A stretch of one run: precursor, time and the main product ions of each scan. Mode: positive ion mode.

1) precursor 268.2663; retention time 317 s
m/z (Th)	height
94.076	79
107.087	129
116.110	17
185.080	55
205.193	67
215.178	51
251.170	37
252.160	12
253.169	31
268.264	1000

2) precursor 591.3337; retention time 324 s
m/z (Th)	height
89.054	295
109.104	379
125.092	366
175.076	379
227.128	1000
233.145	366
243.114	295
245.143	326
281.147	339
289.143	691
311.145	480
329.209	388
355.208	344
371.220	344
385.218	652
397.225	414
403.235	894
415.232	828
416.223	308
555.324	582
557.361	308
573.337	357

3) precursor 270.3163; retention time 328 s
m/z (Th)	height
91.060	61
95.083	57
107.085	82
131.064	47
167.107	54
233.187	36
237.184	62
251.189	80
254.161	59
270.313	1000

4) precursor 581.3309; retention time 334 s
m/z (Th)	height
129.091	63
217.123	66
220.112	64
227.137	81
228.139	133
247.164	66
249.147	63
258.281	102
269.143	75
283.140	82
303.159	89
334.204	94
335.211	93
361.234	67
367.161	86
377.130	70
393.213	72
409.210	82
503.330	63
579.304	111
579.347	190
581.331	1000

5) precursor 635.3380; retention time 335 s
m/z (Th)	height
97.031	51
105.073	69
155.144	54
185.124	50
205.124	77
209.078	59
227.128	49
249.108	142
251.146	55
257.154	53
339.198	50
346.148	49
413.355	45
447.236	149
449.252	65
476.232	59
477.241	53
615.352	48
619.353	57
633.346	184
633.398	68
635.337	1000

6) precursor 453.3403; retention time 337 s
m/z (Th)	height
89.055	207
111.084	127
133.083	326
165.124	171
213.075	127
215.201	271
221.129	315
251.123	135
251.228	155
283.179	144
300.120	185
307.189	160
327.201	367
336.165	135
352.307	144
359.249	133
411.329	193
417.228	127
433.245	155
435.311	155
437.365	160
453.336	1000

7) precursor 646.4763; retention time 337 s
m/z (Th)	height
89.060	75
90.063	54
101.063	51
125.098	84
127.146	80
165.087	65
167.044	49
177.119	130
217.172	58
228.131	54
353.240	58
380.236	52
433.268	55
500.250	50
503.295	69
587.434	54
625.452	56
628.370	69
629.453	145
644.390	100
644.485	52
646.473	1000

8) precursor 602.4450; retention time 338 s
m/z (Th)	height
143.112	87
149.081	64
171.101	98
177.112	134
207.096	60
215.193	89
227.137	123
305.177	69
327.209	56
369.219	93
397.219	117
399.236	169
417.219	76
565.376	63
569.326	106
570.330	71
583.341	57
585.371	65
585.430	144
586.403	65
599.359	84
602.445	1000

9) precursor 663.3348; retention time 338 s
m/z (Th)	height
148.076	43
169.089	30
171.100	41
176.117	40
209.100	39
227.125	53
227.173	30
249.112	165
255.131	34
296.239	30
326.132	34
406.263	52
423.222	35
429.278	36
437.205	43
438.221	37
475.233	165
477.241	34
626.363	41
636.402	39
661.374	53
663.335	1000

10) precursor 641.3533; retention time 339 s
m/z (Th)	height
99.044	136
118.089	162
122.078	119
163.112	115
171.101	128
181.085	147
227.126	1000
229.137	123
247.152	136
276.070	123
333.212	125
397.218	451
398.220	200
415.234	319
427.236	119
452.536	115
453.242	602
454.251	155
468.319	113
553.299	117
623.356	224
641.360	202

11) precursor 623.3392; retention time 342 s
m/z (Th)	height
165.092	87
189.113	121
192.118	80
211.103	74
246.913	76
269.937	178
287.942	82
331.935	87
349.959	101
351.955	87
414.970	91
435.231	116
437.214	121
455.981	124
475.995	155
477.986	170
540.003	393
558.012	130
602.018	104
621.325	185
621.402	79
623.342	1000

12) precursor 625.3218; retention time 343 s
m/z (Th)	height
101.060	54
158.069	51
208.935	56
211.094	67
227.923	60
229.920	108
269.940	76
292.927	87
295.217	51
329.967	62
331.955	127
437.217	186
455.982	61
457.979	56
475.998	87
477.988	75
540.006	86
541.010	77
622.028	1000
623.038	741
623.341	125
625.318	542

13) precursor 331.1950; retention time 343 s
m/z (Th)	height
95.049	860
107.081	520
129.056	750
165.029	450
165.162	440
170.197	580
225.045	500
235.106	520
253.214	630
255.213	500
256.002	220
295.222	470
313.232	410
329.165	530
329.194	630
331.195	1000

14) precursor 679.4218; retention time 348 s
m/z (Th)	height
119.082	33
163.105	38
175.110	39
183.098	55
187.103	35
229.160	33
251.123	47
393.220	35
410.240	33
421.243	53
421.310	39
477.299	61
491.320	192
492.311	56
529.310	33
597.954	33
643.422	33
645.436	34
676.424	41
677.344	91
677.424	78
679.416	1000

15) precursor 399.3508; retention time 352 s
m/z (Th)	height
296.295	1000
297.297	150
298.303	28

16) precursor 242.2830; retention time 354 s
m/z (Th)	height
99.086	1000
113.097	934

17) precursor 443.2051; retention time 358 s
m/z (Th)	height
95.083	66
175.110	61
184.071	60
185.195	45
193.117	66
195.127	65
197.138	60
203.145	48
250.221	52
266.177	56
274.232	65
275.134	43
283.175	62
284.174	44
337.862	44
363.254	44
363.313	77
423.337	45
424.333	93
425.332	73
441.369	51
443.210	1000

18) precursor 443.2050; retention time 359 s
m/z (Th)	height
89.061	132
130.154	59
142.937	54
169.187	69
177.112	250
191.146	59
195.056	57
195.125	192
201.050	53
203.150	69
251.133	79
268.215	56
283.171	68
307.196	57
331.249	86
363.309	980
364.312	242
365.313	78
411.261	59
419.168	58
425.345	108
443.206	1000

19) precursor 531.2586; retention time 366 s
m/z (Th)	height
123.039	69
125.059	76
133.090	97
149.023	65
196.145	63
240.089	64
253.105	61
257.245	106
277.147	69
355.288	76
359.158	80
371.208	63
394.189	61
411.338	79
450.179	65
451.301	172
451.362	85
452.370	85
492.369	64
528.327	96
529.372	82
531.261	1000

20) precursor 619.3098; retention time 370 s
m/z (Th)	height
177.117	28
185.119	27
221.144	27
227.927	34
245.932	34
252.935	26
287.950	43
289.942	49
311.942	25
321.248	33
393.965	27
413.970	26
455.331	34
476.000	33
477.998	36
499.366	125
500.367	66
515.351	27
539.361	25
540.009	123
558.011	28
619.311	1000

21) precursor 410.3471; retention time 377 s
m/z (Th)	height
89.057	52
95.084	33
99.044	34
117.096	46
133.085	169
169.047	27
177.117	49
195.127	41
199.209	54
239.143	56
243.230	28
249.180	36
260.194	27
277.230	37
287.247	33
312.252	33
345.230	35
368.212	27
393.046	41
393.319	1000
394.328	143
395.325	53

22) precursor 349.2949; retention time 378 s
m/z (Th)	height
89.059	126
93.069	76
133.089	219
135.079	78
175.155	86
177.113	295
186.011	139
195.124	215
196.122	90
219.178	96
227.200	375
243.226	90
244.235	116
245.051	66
255.142	106
294.133	58
305.261	82
307.208	135
309.134	80
330.270	165
347.251	78
349.291	1000

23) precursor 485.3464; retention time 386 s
m/z (Th)	height
95.051	127
95.082	129
121.066	205
133.082	131
165.092	177
175.075	121
177.109	127
183.096	146
209.118	175
247.206	175
276.165	155
291.235	263
295.224	155
310.751	140
315.179	182
315.293	152
329.204	163
336.270	134
359.207	1000
360.208	173
483.319	129
485.342	693

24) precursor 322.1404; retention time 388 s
m/z (Th)	height
81.071	275
96.043	1000
107.090	215
113.128	247
114.092	307
185.058	462
186.062	199
227.103	414
235.133	235
264.196	135
285.166	271
320.229	666

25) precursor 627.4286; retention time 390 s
m/z (Th)	height
115.073	275
121.067	288
137.131	529
177.115	346
221.144	350
244.144	312
249.152	379
277.179	346
283.268	358
284.262	300
325.231	679
345.233	346
427.242	292
429.371	321
435.327	888
447.276	283
453.330	746
609.410	1000
610.412	554
611.434	788
612.421	333
627.433	508

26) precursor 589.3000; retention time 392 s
m/z (Th)	height
89.064	91
96.095	92
108.089	62
133.088	96
147.080	64
177.113	63
183.133	63
189.078	64
209.127	79
213.057	68
240.183	77
247.206	132
265.184	120
285.175	84
297.244	63
305.134	83
381.225	79
383.317	69
399.294	63
509.410	187
531.374	79
589.300	1000

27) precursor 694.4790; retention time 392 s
m/z (Th)	height
107.071	31
133.066	24
133.086	71
159.113	26
165.049	30
177.112	37
190.122	21
193.122	54
221.136	49
241.155	24
257.179	25
283.262	54
309.283	22
331.174	21
381.274	24
661.446	28
690.530	40
691.393	31
691.437	31
691.503	28
692.477	25
694.478	1000

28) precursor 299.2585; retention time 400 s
m/z (Th)	height
93.073	161
95.079	217
97.065	135
97.098	264
137.075	214
147.111	211
155.138	197
161.130	111
169.166	170
171.135	138
181.165	182
184.178	147
186.154	179
241.216	185
245.239	109
253.254	158
257.244	97
264.280	76
281.242	249
297.239	1000
299.254	569

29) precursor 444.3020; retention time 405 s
m/z (Th)	height
85.101	149
143.075	243
151.094	378
167.067	215
189.110	181
203.113	146
227.130	295
247.238	212
261.180	170
280.276	267
289.193	212
289.213	187
294.228	149
296.196	187
335.206	253
347.314	1000
348.317	413
397.192	167
407.305	219
425.337	191
442.317	153
444.298	149

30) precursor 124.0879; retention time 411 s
m/z (Th)	height
83.046	100
124.086	1000

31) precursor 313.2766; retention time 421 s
m/z (Th)	height
111.113	182
129.091	223
151.114	86
163.144	38
176.152	137
193.199	156
195.177	162
211.145	162
239.037	169
257.245	172
296.257	143
311.255	1000
311.300	283
313.274	605

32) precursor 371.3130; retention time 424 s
m/z (Th)	height
97.064	1000
115.072	305
116.084	80
125.054	131
126.140	139
143.069	171
211.203	91
239.236	158
239.257	154
257.248	143
268.283	124
277.245	93
293.276	95
294.114	88
297.275	91
299.270	101
309.280	93
313.218	103
326.165	109
333.122	110
352.295	76
353.306	341

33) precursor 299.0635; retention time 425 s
m/z (Th)	height
121.099	240
157.119	142
157.158	185
175.228	75
183.137	181
202.015	193
207.031	177
233.224	213
239.244	154
240.110	217
256.265	311
257.245	193
261.255	248
265.006	248
266.995	398
281.058	189
281.236	181
282.059	260
283.026	142
285.030	102
299.062	1000

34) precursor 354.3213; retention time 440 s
m/z (Th)	height
99.061	169
117.065	157
155.069	93
169.193	96
183.151	64
187.151	100
222.051	61
226.881	86
293.281	100
295.287	154
311.278	58
313.193	107
313.294	237
314.294	37
327.301	85
331.303	1000
331.380	81
332.302	254
333.306	58
334.742	93
349.309	91
354.324	846

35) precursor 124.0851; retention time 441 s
m/z (Th)	height
107.085	102
124.087	1000

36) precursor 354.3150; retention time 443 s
m/z (Th)	height
85.047	82
99.060	75
111.113	195
121.067	193
127.096	76
147.080	136
151.108	75
169.138	94
191.067	81
271.247	61
293.244	68
313.290	277
313.319	82
316.262	66
321.287	89
331.303	1000
332.307	229
334.318	66
336.320	52
338.233	56
349.315	94
350.300	76

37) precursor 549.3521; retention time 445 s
m/z (Th)	height
85.104	72
115.079	54
123.041	65
126.062	67
161.083	66
179.137	58
185.115	66
185.134	59
191.006	53
193.089	72
246.141	61
265.080	74
271.206	54
273.203	58
296.090	57
311.295	180
321.140	58
405.243	87
406.240	55
409.197	249
547.488	54
549.352	1000

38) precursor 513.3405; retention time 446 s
m/z (Th)	height
89.063	53
99.045	60
129.089	57
133.078	58
134.105	47
153.117	47
163.109	65
191.107	43
209.117	52
217.199	64
275.108	103
321.240	70
353.260	56
373.231	43
413.279	43
448.224	56
493.389	74
494.410	62
510.441	70
511.333	79
511.437	44
513.340	1000

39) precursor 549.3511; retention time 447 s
m/z (Th)	height
123.043	52
124.082	37
159.078	39
177.109	65
185.120	169
207.105	47
207.133	36
212.134	52
221.142	48
234.190	42
244.092	41
265.081	148
311.297	146
312.301	47
405.237	110
409.199	275
410.194	99
419.464	35
515.404	36
531.377	49
547.366	74
549.349	1000

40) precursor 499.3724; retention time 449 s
m/z (Th)	height
119.084	405
133.091	489
133.104	588
161.137	511
175.143	374
189.163	504
191.179	511
193.118	458
209.010	389
211.161	397
217.194	717
226.218	481
229.101	382
239.231	771
249.183	1000
259.171	389
311.285	519
374.246	382
439.360	626
440.322	527
481.336	451
497.355	954

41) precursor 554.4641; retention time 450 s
m/z (Th)	height
90.065	75
133.086	300
141.160	67
155.184	91
169.197	90
176.150	83
177.114	213
211.097	73
211.137	104
235.221	74
237.108	114
250.225	68
321.163	67
325.158	80
327.205	129
343.317	138
522.389	68
535.408	77
537.434	685
538.430	104
539.444	94
554.457	1000

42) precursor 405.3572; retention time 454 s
m/z (Th)	height
89.061	161
99.046	76
107.068	120
113.134	128
125.129	98
133.085	495
141.162	76
149.017	98
151.089	89
169.195	102
177.091	116
195.121	1000
240.250	92
245.017	120
250.170	94
255.113	85
283.266	361
284.269	163
314.206	126
316.259	91
403.185	128
403.269	142

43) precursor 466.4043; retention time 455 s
m/z (Th)	height
89.057	83
98.989	79
109.057	65
111.119	72
133.083	169
134.085	69
151.099	126
169.111	93
173.098	74
177.108	173
191.102	74
221.193	68
239.149	423
241.186	79
291.117	67
305.287	65
327.210	96
431.328	77
449.379	1000
450.389	152
464.334	98
466.407	405

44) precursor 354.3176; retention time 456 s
m/z (Th)	height
77.006	57
89.040	48
95.013	48
99.062	46
101.043	65
111.043	45
117.075	50
123.076	49
127.073	54
137.137	80
161.096	45
237.225	47
265.256	55
281.103	59
289.259	42
291.253	66
313.293	124
331.263	60
331.300	1000
332.307	81
349.317	65
354.320	866

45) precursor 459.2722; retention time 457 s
m/z (Th)	height
101.095	81
127.121	110
173.152	88
185.121	62
203.127	48
212.235	86
228.165	70
229.153	61
270.147	57
289.175	50
299.242	74
301.178	71
327.183	44
333.130	203
351.310	40
381.301	53
439.371	47
456.277	77
457.239	57
457.292	318
457.347	127
459.268	1000

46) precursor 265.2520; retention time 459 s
m/z (Th)	height
95.082	124
111.113	131
129.071	127
138.136	102
151.143	110
163.058	131
191.182	106
201.162	100
247.246	110
248.254	66
265.255	1000

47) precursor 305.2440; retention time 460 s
m/z (Th)	height
178.064	818
200.101	1000

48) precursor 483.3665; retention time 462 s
m/z (Th)	height
91.056	41
97.102	78
98.100	33
109.100	33
125.094	42
167.107	35
171.106	40
181.067	42
189.112	155
195.096	36
207.092	36
227.120	35
239.242	76
265.241	34
335.220	35
337.278	37
355.318	33
389.309	45
467.369	53
481.304	38
481.362	183
483.369	1000

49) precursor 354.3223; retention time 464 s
m/z (Th)	height
85.045	103
97.045	186
99.044	97
99.061	76
113.084	81
117.071	87
131.093	84
167.143	103
177.157	78
217.202	64
225.200	49
239.242	103
250.265	70
267.249	93
289.262	71
313.291	102
318.329	55
331.304	1000
332.309	401
333.297	113
349.295	51
354.324	791

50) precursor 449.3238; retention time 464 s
m/z (Th)	height
141.128	136
149.032	39
177.118	27
177.164	38
193.116	29
215.140	27
221.104	28
231.063	27
239.241	26
241.242	44
249.103	23
275.171	31
286.287	29
297.211	26
330.370	20
381.305	34
431.320	21
433.349	47
447.182	23
447.258	22
447.305	91
449.323	1000

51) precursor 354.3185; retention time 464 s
m/z (Th)	height
93.032	76
97.061	75
99.061	136
101.044	69
131.089	78
147.078	115
149.095	93
157.109	108
173.116	64
239.229	67
275.243	58
277.258	81
304.277	57
313.293	144
314.295	156
331.304	1000
332.303	277
336.245	63
349.306	60
350.322	147
352.142	78
354.319	735

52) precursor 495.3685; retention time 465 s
m/z (Th)	height
85.069	46
87.044	100
109.066	41
118.089	39
123.047	49
163.079	86
179.109	107
193.120	45
214.030	58
236.135	46
240.251	39
249.312	47
312.291	40
355.308	43
381.276	90
382.274	48
439.319	64
440.322	42
477.375	57
479.376	44
493.368	52
495.366	1000

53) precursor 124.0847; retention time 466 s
m/z (Th)	height
123.089	22
124.036	184
124.086	1000
124.113	19

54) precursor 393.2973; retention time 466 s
m/z (Th)	height
95.084	99
167.035	91
170.108	172
193.144	53
215.184	105
290.207	18
293.228	107
312.276	63
351.285	66
363.294	141
391.138	66
393.296	1000

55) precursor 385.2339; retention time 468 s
m/z (Th)	height
117.088	131
128.076	146
147.116	146
184.071	187
185.129	136
255.179	128
262.084	28
273.038	120
327.136	192
369.261	74
385.238	1000

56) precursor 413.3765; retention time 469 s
m/z (Th)	height
105.074	185
121.099	115
147.114	140
151.110	95
159.118	385
161.140	142
177.125	104
199.161	137
215.172	110
231.170	182
247.246	173
253.247	151
323.144	108
369.306	99
375.358	117
395.371	754
396.364	196
397.349	124
397.377	219
411.187	126
411.325	122
413.371	1000

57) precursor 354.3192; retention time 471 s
m/z (Th)	height
87.026	75
111.018	82
113.078	59
117.072	135
145.107	65
181.160	68
257.240	104
259.232	65
271.253	52
295.123	73
310.769	71
313.290	219
315.275	61
331.259	61
331.302	514
332.302	162
333.293	54
336.348	70
339.098	56
342.040	58
349.313	224
354.315	1000

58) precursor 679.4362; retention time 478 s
m/z (Th)	height
111.085	78
133.092	88
165.085	71
175.136	69
177.111	88
195.084	68
272.178	80
277.919	77
311.296	496
312.303	195
339.321	119
491.351	114
492.344	68
505.380	106
590.204	72
593.990	80
607.418	75
673.491	79
676.459	79
677.430	107
677.484	194
679.445	1000

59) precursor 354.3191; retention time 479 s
m/z (Th)	height
79.020	53
97.044	59
117.071	100
121.065	70
129.037	46
131.087	116
135.086	53
142.097	45
169.157	44
182.871	54
213.196	57
225.110	44
231.210	48
246.229	45
284.298	108
313.293	233
329.284	54
331.304	1000
332.307	250
333.307	70
349.307	177
354.320	647

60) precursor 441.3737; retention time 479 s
m/z (Th)	height
97.065	78
135.116	89
161.143	66
175.153	80
177.091	101
177.127	69
193.158	64
195.094	89
204.187	82
211.148	85
217.191	69
229.206	76
257.230	85
263.196	66
270.239	86
281.181	92
313.244	64
383.345	80
399.255	68
437.476	73
439.411	96
441.377	1000

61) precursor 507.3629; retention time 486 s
m/z (Th)	height
149.131	61
163.119	72
175.114	68
195.098	43
196.072	47
197.082	52
197.999	51
199.133	57
210.114	43
227.128	44
237.108	50
251.114	43
276.165	71
290.128	35
313.279	34
347.249	60
448.302	42
449.325	48
464.334	57
489.456	39
505.348	195
507.366	1000

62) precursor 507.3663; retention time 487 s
m/z (Th)	height
95.087	42
97.100	48
127.089	47
148.117	34
177.119	48
178.111	40
195.100	42
197.129	50
207.096	57
209.100	47
209.159	37
217.158	34
221.131	36
235.121	33
251.128	81
275.162	50
314.277	51
315.284	31
491.363	41
505.312	34
505.377	67
507.366	1000

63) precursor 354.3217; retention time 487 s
m/z (Th)	height
77.005	79
99.064	51
115.059	42
117.076	96
122.066	54
153.111	54
195.139	61
217.183	54
230.147	54
301.030	51
303.280	46
313.293	200
315.294	85
329.290	58
330.894	50
331.303	787
332.302	233
333.295	45
339.133	51
349.315	77
350.302	50
354.320	1000

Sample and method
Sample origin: Homo sapiens
Acquired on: maXis
Preparation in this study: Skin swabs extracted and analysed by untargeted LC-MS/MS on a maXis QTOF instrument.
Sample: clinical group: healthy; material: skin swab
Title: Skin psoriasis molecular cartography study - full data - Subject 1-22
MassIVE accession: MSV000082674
